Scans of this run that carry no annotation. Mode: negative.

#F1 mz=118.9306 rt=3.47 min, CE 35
productMz 59.014 | ab 999

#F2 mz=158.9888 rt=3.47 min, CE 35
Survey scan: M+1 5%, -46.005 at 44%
productMz 59.014 | ab 999
productMz 60.017 | ab 32
productMz 61.018 | ab 44

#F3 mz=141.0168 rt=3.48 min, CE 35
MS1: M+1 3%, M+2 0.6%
productMz 59.014 | ab 999

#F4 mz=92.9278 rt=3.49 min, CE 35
productMz 52.792 | ab 424
productMz 59.036 | ab 477
productMz 65.014 | ab 999
productMz 67.296 | ab 526
productMz 72.704 | ab 613
productMz 86.356 | ab 426
productMz 88.484 | ab 455

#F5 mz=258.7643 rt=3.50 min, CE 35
productMz 61.887 | ab 81
productMz 76.879 | ab 100
productMz 98.034 | ab 79
productMz 108.902 | ab 999
productMz 110.899 | ab 715
productMz 121.022 | ab 79
productMz 136.151 | ab 94
productMz 152.051 | ab 90
productMz 222.842 | ab 126

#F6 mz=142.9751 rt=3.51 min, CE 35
productMz 59.014 | ab 999

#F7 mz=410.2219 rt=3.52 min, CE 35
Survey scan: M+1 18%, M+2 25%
productMz 59.013 | ab 268
productMz 98.987 | ab 179
productMz 108.901 | ab 449
productMz 110.898 | ab 999
productMz 112.896 | ab 371
productMz 113.950 | ab 190
productMz 130.159 | ab 192
productMz 149.064 | ab 226
productMz 364.901 | ab 204

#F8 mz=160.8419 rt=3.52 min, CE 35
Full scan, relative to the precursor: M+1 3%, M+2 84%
productMz 59.013 | ab 292
productMz 88.004 | ab 172
productMz 94.942 | ab 177
productMz 111.039 | ab 153
productMz 117.959 | ab 157
productMz 146.850 | ab 166
productMz 158.945 | ab 153
productMz 160.842 | ab 999

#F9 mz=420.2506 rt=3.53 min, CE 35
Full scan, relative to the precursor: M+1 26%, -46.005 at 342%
productMz 59.923 | ab 74
productMz 110.898 | ab 97
productMz 138.846 | ab 78
productMz 141.991 | ab 91
productMz 217.031 | ab 74
productMz 374.245 | ab 999
productMz 410.382 | ab 98

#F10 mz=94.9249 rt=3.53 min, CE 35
productMz 55.500 | ab 765
productMz 56.134 | ab 780
productMz 61.768 | ab 863
productMz 65.997 | ab 804
productMz 67.061 | ab 724
productMz 67.124 | ab 752
productMz 68.355 | ab 971
productMz 82.761 | ab 999
productMz 93.069 | ab 779

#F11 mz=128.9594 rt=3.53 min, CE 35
productMz 67.184 | ab 994
productMz 75.385 | ab 955
productMz 94.946 | ab 839
productMz 105.368 | ab 999

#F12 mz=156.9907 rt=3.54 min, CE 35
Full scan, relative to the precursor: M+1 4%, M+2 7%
productMz 59.014 | ab 999

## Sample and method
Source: Vibrio cholerae
MS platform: Thermo Fusion Orbitrap
Strain: N16961 background
Material: bacterial cells
Method: hilic neg
This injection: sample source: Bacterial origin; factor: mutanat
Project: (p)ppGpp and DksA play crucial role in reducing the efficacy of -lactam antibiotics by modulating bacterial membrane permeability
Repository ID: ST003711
